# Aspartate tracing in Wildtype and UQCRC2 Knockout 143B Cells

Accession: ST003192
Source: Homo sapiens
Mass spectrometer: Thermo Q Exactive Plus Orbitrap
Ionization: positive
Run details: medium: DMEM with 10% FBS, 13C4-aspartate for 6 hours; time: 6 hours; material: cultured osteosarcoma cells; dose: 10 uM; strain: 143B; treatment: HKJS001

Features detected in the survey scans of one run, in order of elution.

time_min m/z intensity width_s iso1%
13.68 88.079 6.3e4 13 -
13.68 274.216 4.3e4 23 -
13.68 173.156 4.3e4 47 -
13.68 251.185 3.1e4 22 -
13.68 159.157 3.0e4 17 -
13.68 238.167 3.0e4 10 -
13.73 97.040 4.1e4 80 -
13.73 103.087 2.6e4 20 -
13.75 91.095 3.0e4 13 -
13.77 164.930 3.6e4 17 -
13.77 110.097 3.3e4 31 -
13.77 197.153 2.9e4 20 -
13.80 212.086 9.4e4 87 -
13.80 171.143 5.7e4 34 -
13.80 316.284 3.1e4 13 -
13.82 171.100 5.4e4 80 -
13.82 325.143 4.8e4 130 -
13.82 358.233 3.3e4 20 -
13.82 280.096 3.2e4 28 -
13.82 252.144 2.7e4 6 -
13.82 230.175 2.5e4 17 -
13.85 145.985 4.6e4 48 -
13.85 158.165 4.1e4 50 -
13.85 212.108 3.3e4 10 -
13.85 99.056 3.3e4 17 -
13.85 145.097 2.9e4 29 -
13.87 122.071 3.6e4 23 -
13.87 210.112 3.5e4 22 -
13.87 212.081 2.8e4 10 -
13.90 124.041 1.5e5 23 -
13.90 171.157 5.9e4 13 -
13.90 537.165 3.3e4 23 -
13.90 134.118 3.1e4 15 -
13.92 282.154 3.4e4 23 -
13.92 143.118 3.0e4 15 -
13.92 225.185 3.0e4 26 -
13.94 220.169 3.4e4 31 -
13.94 166.107 3.3e4 18 -
13.94 197.117 3.2e4 12 -
13.97 164.115 3.5e4 22 -
13.97 192.175 2.4e4 7 -
13.99 352.305 3.4e4 52 -
13.99 283.226 3.2e4 20 -
13.99 227.164 2.8e4 19 -
13.99 175.112 2.7e4 10 -
14.02 174.149 4.9e4 159 -
14.02 241.216 3.5e4 51 -
14.02 221.117 3.5e4 15 -
14.02 391.283 3.3e4 16 -
14.02 164.128 2.6e4 7 -
14.04 140.070 3.9e4 25 -
14.04 123.051 3.7e4 10 -
14.04 211.096 3.6e4 12 -
14.04 312.165 2.8e4 19 -
14.04 197.153 2.8e4 9 -
14.04 399.250 2.6e4 10 -
14.04 202.122 2.3e4 10 -
14.07 214.180 4.6e4 60 -
14.07 281.247 4.0e4 31 -
14.07 141.138 3.3e4 31 -
14.07 211.169 2.9e4 12 -
14.07 100.040 2.7e4 10 -
14.09 243.185 1.0e5 16 -
14.09 216.158 8.1e4 54 -
14.09 244.190 3.0e4 15 -
14.09 261.196 2.7e4 7 -
14.12 169.122 3.7e4 58 -
14.12 178.086 3.5e4 15 -
14.12 420.331 2.8e4 22 -
14.12 82.066 2.3e4 13 -
14.14 308.279 4.7e4 90 -
14.14 280.263 3.4e4 32 -
14.14 371.339 3.3e4 9 -
14.14 126.066 3.1e4 23 -
14.14 187.108 2.7e4 13 -
14.14 262.180 2.7e4 10 -
14.16 99.056 3.6e4 9 -
14.16 197.117 3.2e4 12 -
14.19 164.930 4.3e4 18 -
14.19 126.128 3.7e4 16 -
14.19 165.102 3.0e4 22 -
14.19 274.057 2.7e4 29 -
14.21 179.106 3.3e4 23 -
14.21 166.046 2.6e4 19 -
14.24 184.133 4.5e4 90 -
14.24 92.058 3.4e4 20 -
14.26 201.123 3.3e4 55 -
14.26 182.154 2.8e4 13 -
14.29 122.097 4.2e4 112 -
14.29 212.081 3.0e4 18 -
14.29 537.165 2.9e4 12 -
14.31 287.241 3.1e4 39 -
14.31 89.025 2.8e4 18 -
14.31 140.986 2.8e4 34 -
14.33 137.025 4.3e4 50 -
14.33 364.227 3.3e4 12 -
14.33 214.253 3.1e4 13 -
14.33 444.404 2.9e4 10 -
14.33 212.128 2.6e4 12 -
14.36 125.060 3.9e4 98 -
14.36 181.059 3.9e4 12 -
14.36 213.148 3.0e4 31 -
14.36 144.927 2.5e4 9 -
14.38 110.097 3.8e4 18 -
14.38 220.925 3.8e4 73 -
14.38 206.190 3.5e4 54 -
14.38 288.195 2.5e4 18 -
14.41 238.167 2.9e4 44 -
14.41 198.112 2.8e4 26 -
14.41 388.253 2.8e4 19 -
14.43 91.095 2.9e4 36 -
14.46 117.070 2.8e4 12 -
14.48 214.159 3.3e4 16 -
14.50 171.157 5.5e4 16 -
14.50 198.001 3.2e4 42 -
14.50 145.985 3.1e4 12 -
14.50 103.087 3.1e4 13 -
14.50 206.117 3.0e4 22 -
14.50 258.206 3.0e4 9 -
14.50 294.206 2.4e4 15 -
14.53 124.041 1.4e5 31 -
14.53 173.074 3.7e4 48 -
14.53 181.059 3.0e4 12 -
14.53 420.331 2.7e4 23 -
14.53 164.930 2.3e4 15 -
14.55 137.060 4.7e4 88 -
14.55 211.133 3.2e4 53 -
14.55 122.060 3.0e4 12 -
14.55 181.086 2.7e4 15 -
14.55 280.096 2.6e4 15 -
14.58 185.128 3.3e4 31 -
14.58 188.107 2.9e4 9 -
14.58 235.117 2.8e4 32 -
14.58 255.195 2.6e4 6 -
14.58 100.040 2.6e4 12 -
14.60 79.042 3.5e4 54 -
14.60 199.133 3.1e4 10 -
14.60 198.128 3.0e4 15 -
14.60 210.149 2.9e4 13 -
14.60 153.102 2.7e4 25 -
14.63 115.954 3.6e4 36 -
14.63 155.118 3.1e4 51 -
14.63 105.954 2.2e4 6 -
14.65 444.404 2.7e4 10 -
14.67 282.154 2.8e4 13 -
14.67 244.190 2.6e4 15 -
14.67 265.216 2.6e4 12 -
14.70 221.117 3.3e4 36 -
14.70 197.117 3.2e4 25 -
14.70 214.981 2.9e4 34 -
14.72 352.305 3.9e4 19 -
14.72 470.420 2.7e4 12 -
14.75 760.218 3.7e4 48 -
14.75 211.169 3.3e4 16 -
14.75 358.233 3.2e4 19 -
14.75 202.122 3.1e4 61 -
14.77 157.079 2.0e5 7 -
14.80 160.116 3.8e4 74 -
14.80 165.127 2.8e4 13 -
14.80 399.250 2.8e4 16 -
14.80 219.174 2.6e4 19 -
14.82 141.102 4.3e4 85 -
14.82 166.107 4.1e4 35 -
14.82 251.185 3.7e4 51 -
14.82 115.075 3.5e4 22 -
14.82 274.057 3.3e4 18 -
14.82 236.164 2.8e4 12 -
14.87 124.041 1.5e5 52 -
14.87 295.226 5.8e4 48 -
14.87 316.284 4.4e4 89 -
14.87 237.185 4.3e4 71 -
14.87 281.247 4.2e4 93 -
14.87 420.331 3.2e4 22 -
14.89 226.180 5.0e4 105 -
14.89 114.066 4.5e4 124 -
14.89 181.059 3.7e4 26 -
14.89 140.070 3.5e4 35 -
14.92 143.118 1.4e5 9 -
14.92 101.108 9.5e4 9 -
14.92 102.055 7.4e4 12 -
14.92 101.071 4.9e4 34 -
14.92 200.128 4.8e4 67 -
14.92 211.133 4.7e4 23 -
14.92 214.180 4.5e4 44 -
14.92 304.175 4.4e4 32 -
14.92 185.128 4.0e4 29 -
14.92 216.123 3.6e4 12 -
14.92 178.086 3.6e4 26 -
14.92 165.102 3.6e4 44 -
14.92 99.092 3.6e4 16 -
14.92 225.148 3.5e4 10 -
14.92 173.128 3.5e4 10 -
14.92 264.195 3.4e4 29 -
14.92 210.112 3.2e4 23 -
14.94 173.074 4.0e4 57 -
14.94 342.300 3.2e4 48 -
14.97 164.070 3.0e4 29 -
14.97 126.066 3.0e4 13 -
14.97 199.133 2.6e4 9 -
14.99 212.086 1.2e5 44 -
